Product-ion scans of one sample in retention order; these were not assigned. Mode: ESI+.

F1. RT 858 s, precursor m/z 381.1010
245.111 999
244.096 867
243.077 595
363.088 275
246.078 232
362.237 114
364.100 43
320.147 33
345.098 32

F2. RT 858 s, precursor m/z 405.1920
377.161 999
387.195 376
359.210 348
334.112 280
199.105 226
345.166 213
360.264 212
378.162 210
376.151 184
386.326 180
303.040 159
343.193 140
333.076 133
388.205 131
358.113 117
344.148 101
331.987 83
291.163 82

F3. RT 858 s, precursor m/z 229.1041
197.118 999
169.047 401
214.072 262
198.117 183
196.041 92
211.110 80
201.136 77
141.112 54
199.989 48
170.104 48
215.125 44

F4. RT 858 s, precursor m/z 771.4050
753.371 999
743.418 768
754.386 379
744.405 300
658.336 200
601.293 148
640.342 96
659.374 70
669.369 56
556.307 51
602.383 46
488.264 44
573.337 43
431.195 43
443.255 41
641.300 39
726.346 33
642.326 31

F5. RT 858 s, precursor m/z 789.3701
601.326 999
573.294 419
602.293 331
574.310 171
488.317 116
583.364 75
460.263 46
431.181 41
403.165 38
489.287 33
318.103 32
584.292 30

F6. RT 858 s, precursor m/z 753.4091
735.396 999
725.434 956
640.337 841
476.193 538
595.297 537
641.358 509
726.408 469
736.439 424
623.362 218
448.284 175
600.343 170
453.165 164
477.179 163
596.357 147
510.219 122
622.300 111
611.314 109
583.288 102

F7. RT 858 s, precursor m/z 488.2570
460.309 999
375.162 175
470.239 110
443.235 79
461.159 72
386.168 39
459.542 30

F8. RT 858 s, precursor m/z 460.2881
443.278 999
386.217 780
375.151 324
273.144 295
442.310 181
387.255 174
415.244 154
444.226 147
347.196 79
416.339 79
376.177 65
239.241 54
274.111 46
211.104 36
245.158 34

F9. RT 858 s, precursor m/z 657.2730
639.251 999
638.234 919
640.241 444
612.277 312
629.192 294
628.219 205
526.220 157
611.351 141
630.272 134
620.188 134
621.256 124
613.239 104
610.207 102
592.178 96
627.249 94
531.262 89
614.259 85
497.191 85

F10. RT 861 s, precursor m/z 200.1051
182.155 999
156.102 164
183.200 136
157.054 90
172.118 47
165.175 45
158.112 41
154.034 38
137.086 36
132.052 34
145.163 32

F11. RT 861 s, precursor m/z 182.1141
165.055 999
155.090 253
138.172 227
167.098 189
115.061 148
166.141 126
127.062 39
168.089 37

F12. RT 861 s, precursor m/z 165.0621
69.978 999
108.048 363
122.067 288
137.129 242
150.013 195
161.103 180
109.976 164
140.069 99
98.061 95
161.954 71

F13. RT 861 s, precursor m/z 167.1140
163.085 999
162.164 315
161.001 154
164.015 78
150.134 38

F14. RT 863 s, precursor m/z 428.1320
410.162 999
380.145 409
411.138 284
327.044 240
309.078 160
381.073 120
362.095 92
328.102 54
382.091 52
409.248 43
310.091 38

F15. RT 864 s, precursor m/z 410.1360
309.053 999
362.164 958
366.062 911
281.125 442
392.121 330
380.145 277
367.144 220
310.156 178
261.115 177
363.109 175
381.104 138
364.225 133
338.065 130
291.137 123
327.100 120
299.094 98
264.008 88
282.128 86

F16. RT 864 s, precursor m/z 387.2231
240.182 999
268.049 738
359.023 397
369.207 363
253.202 299
370.355 149
341.095 145
323.066 126
254.244 119
359.839 99
241.212 85
256.068 83
210.081 76
198.114 74
358.111 72
324.342 69
342.302 64
352.027 60

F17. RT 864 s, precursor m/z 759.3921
645.270 999
482.274 424
617.318 414
646.300 267
369.207 265
618.367 170
483.237 159
454.293 140
298.187 123
270.197 95
741.370 83
462.257 73
742.281 61
370.138 59
626.331 51
644.610 43
740.288 38
278.166 35

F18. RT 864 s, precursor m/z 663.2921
645.278 999
635.340 812
550.237 719
618.258 398
479.197 276
500.311 237
366.207 232
433.276 172
387.177 145
461.282 141
505.206 137
636.349 130
646.350 121
619.447 109
617.322 105
270.100 96
298.350 87
369.283 85

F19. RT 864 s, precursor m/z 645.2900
617.403 999
482.355 285
618.351 161
601.316 119
600.259 119
369.239 111
627.364 93
532.197 84
461.185 74
416.293 57
298.241 52
616.564 44
454.236 40
270.116 40
628.373 39

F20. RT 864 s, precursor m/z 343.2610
325.239 999
230.152 847
255.185 579
307.243 464
295.240 317
315.246 204
326.210 145
148.142 140
209.149 131
184.148 108
297.206 107
257.121 84
308.172 82
166.171 77
256.153 73
231.086 68
212.161 59
199.080 56

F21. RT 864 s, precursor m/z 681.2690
518.169 999
437.173 373
519.149 320
663.232 312
380.187 230
302.105 154
664.297 151
245.176 142
636.270 98
546.161 79
637.268 72
438.191 72
274.063 70
420.177 65
381.202 43
392.134 33
517.383 32

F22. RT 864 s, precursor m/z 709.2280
681.269 999
682.232 160
691.206 155
663.190 93
690.207 89
692.233 50
672.404 39
664.311 38
673.211 32
680.436 32

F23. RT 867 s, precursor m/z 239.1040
211.183 999
158.052 759
212.118 640
224.085 626
222.097 532
130.045 500
197.153 373
194.135 359
221.203 337
195.155 305
122.018 283
180.125 266
210.133 240
223.092 195
156.002 190
225.037 174
182.034 156
181.083 141

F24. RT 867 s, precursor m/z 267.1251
194.089 999
239.150 338
240.071 318
238.155 254
249.129 172
194.934 134
223.031 133
250.239 124
210.126 100
242.009 96
248.017 93
222.059 78
195.885 76
224.989 76
211.095 71
207.053 63
220.182 63
221.063 60

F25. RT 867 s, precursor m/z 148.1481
131.073 999
107.077 668
133.132 293
105.077 98
132.031 96
120.068 87
121.164 65
94.108 54
78.964 48
133.972 43
91.081 43

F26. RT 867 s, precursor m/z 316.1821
270.190 999
298.162 220
271.170 196
201.118 133
242.127 91
184.030 86
288.139 80
213.987 50
299.042 45
252.155 40
289.151 31

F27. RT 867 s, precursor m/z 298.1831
252.110 999
242.124 961
196.066 604
198.146 420
183.065 419
184.078 407
270.136 280
185.097 266
243.037 200
253.095 200
197.063 180
199.029 52
210.195 50
200.016 45

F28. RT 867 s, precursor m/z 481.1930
366.095 999
433.121 860
463.170 427
434.186 339
366.992 224
464.152 222
453.199 178
462.235 166
454.128 163
318.075 137
452.263 106
436.224 95
309.160 85
338.095 78
435.314 65
319.105 53
365.408 51
445.157 49

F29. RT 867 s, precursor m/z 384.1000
366.100 999
356.146 679
367.104 186
338.158 178
357.110 123
339.063 55
355.214 37

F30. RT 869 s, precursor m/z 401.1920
383.174 999
356.094 543
374.131 392
373.109 340
358.128 321
359.116 226
384.170 197
345.146 166
371.169 163
365.131 157
355.157 141
288.202 136
385.173 125
357.106 103
270.107 97
329.252 94
281.082 91
287.060 80

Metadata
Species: Trichophyton erinacei
MS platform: Orbitrap Fusion
Strain: IMI 101051
Extract: HP-20 resin, acetone eluate
Material: culture broth extract
Medium: Sabouraud dextrose broth
Study: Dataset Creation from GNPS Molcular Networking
